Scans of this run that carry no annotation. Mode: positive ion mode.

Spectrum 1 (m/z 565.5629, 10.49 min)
281.298|117
282.279|682
283.280|235
284.292|70
299.304|146
310.311|999
311.309|113
312.316|94
327.336|162
563.376|197

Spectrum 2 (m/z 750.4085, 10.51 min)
107.965|41
693.342|60
709.381|999
710.380|353
711.374|497
712.381|159
713.384|65

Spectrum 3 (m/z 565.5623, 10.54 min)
282.280|999
283.282|96
299.309|130
300.309|106
309.326|90
310.310|827
311.308|114
327.337|161
562.406|70
563.382|194

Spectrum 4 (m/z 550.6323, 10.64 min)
133.972|85
201.032|59
309.344|53
477.262|63
548.056|58
550.625|999

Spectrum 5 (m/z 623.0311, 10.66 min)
351.960|150
393.969|198
413.975|173
415.969|110
455.987|206
475.992|195
477.992|453
540.007|900
558.016|291
623.031|999

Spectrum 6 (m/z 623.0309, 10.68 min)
331.955|151
393.967|230
413.973|192
455.985|252
475.995|243
477.989|465
540.007|999
541.009|149
558.014|327
623.031|942

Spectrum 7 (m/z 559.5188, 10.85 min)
133.981|52
559.518|999

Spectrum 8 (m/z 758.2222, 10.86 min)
167.055|188
225.043|273
239.099|347
281.053|123
299.061|999
300.065|188
355.069|212
359.026|363
360.028|120
415.038|254

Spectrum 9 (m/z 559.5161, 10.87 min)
161.026|48
179.106|65
231.012|91
259.048|52
333.133|62
394.999|55
527.340|47
557.489|57
559.517|999

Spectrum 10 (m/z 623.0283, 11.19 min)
351.964|126
393.971|285
413.977|188
455.988|258
475.999|247
477.987|305
540.006|913
558.018|357
621.413|122
623.029|999

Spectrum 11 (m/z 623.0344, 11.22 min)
393.973|256
415.969|225
455.984|184
475.997|261
477.989|491
540.006|999
541.007|189
558.015|313
621.414|186
623.035|901

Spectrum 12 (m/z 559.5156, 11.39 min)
175.032|58
255.062|58
559.516|999

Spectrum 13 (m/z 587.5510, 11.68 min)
117.961|69
193.087|48
194.993|41
221.123|44
256.067|42
324.023|44
348.914|39
530.976|41
587.548|999

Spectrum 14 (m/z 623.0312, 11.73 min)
269.940|158
393.973|237
413.977|182
455.984|342
475.994|251
477.996|328
540.007|999
541.013|166
558.017|369
623.028|814

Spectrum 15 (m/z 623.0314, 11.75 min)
331.953|158
351.958|161
393.970|245
413.975|156
455.985|195
475.996|296
477.987|320
540.006|956
558.014|246
623.031|999

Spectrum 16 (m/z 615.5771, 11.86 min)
106.967|23
158.972|35
191.015|23
269.092|34
613.577|22
615.572|999

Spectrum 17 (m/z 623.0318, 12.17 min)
393.968|197
413.977|143
415.975|141
455.985|192
475.996|165
477.989|346
540.005|873
541.007|155
558.016|293
623.031|999

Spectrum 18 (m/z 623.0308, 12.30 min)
393.970|213
413.978|130
415.973|119
455.983|240
475.996|211
477.990|411
540.006|971
541.010|132
558.017|419
623.031|999

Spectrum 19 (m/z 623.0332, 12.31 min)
331.954|119
393.970|211
413.977|127
415.974|120
455.988|187
475.993|210
477.990|339
540.006|989
558.016|311
623.031|999

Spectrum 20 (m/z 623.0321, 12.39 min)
393.970|222
413.977|131
415.974|122
455.988|194
475.993|217
477.989|372
540.006|910
541.008|123
558.018|278
623.031|999

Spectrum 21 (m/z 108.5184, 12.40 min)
98.963|999
103.958|810

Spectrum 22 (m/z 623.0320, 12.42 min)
393.971|205
413.977|145
415.971|158
455.987|190
475.992|232
477.990|395
540.006|999
541.010|119
558.016|376
623.032|965

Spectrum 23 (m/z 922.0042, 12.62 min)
226.896|31
248.900|33
282.881|46
284.921|53
301.140|39
622.028|103
677.958|37
705.979|43
721.979|31
922.009|999

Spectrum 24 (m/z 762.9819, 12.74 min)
540.005|228
602.024|531
622.035|171
677.965|819
693.954|163
695.978|999
696.983|225
721.951|413
739.967|661
740.966|120

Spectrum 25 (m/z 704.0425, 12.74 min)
371.866|49
593.812|55
600.654|43
602.027|351
603.036|74
622.037|144
644.007|999
645.000|114
657.985|52
685.960|75

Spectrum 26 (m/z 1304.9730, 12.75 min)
622.036|266
623.030|75
683.958|174
701.962|999
702.963|257
703.961|471
704.965|74
705.984|90
711.965|111
1304.966|361

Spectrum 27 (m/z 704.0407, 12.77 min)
602.027|115
622.029|135
644.010|999
645.011|129

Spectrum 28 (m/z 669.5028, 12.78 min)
540.003|86
602.024|182
622.029|999
623.038|206
648.983|55

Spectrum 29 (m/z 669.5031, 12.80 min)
477.979|53
520.990|45
540.004|140
562.004|46
602.027|216
622.034|999
623.034|214
641.000|63
648.993|94
649.990|48

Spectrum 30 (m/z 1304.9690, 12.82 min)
622.027|267
683.950|118
685.948|98
701.962|999
702.968|171
703.960|496
704.966|79
711.948|91
713.962|65
1304.976|279

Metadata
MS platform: maXis
Run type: standard
Method: positive ESI, C18, maXis qTOF
Material: lithocholic acid standard
Title: BileAcid - AnimalExtracts 88 positive
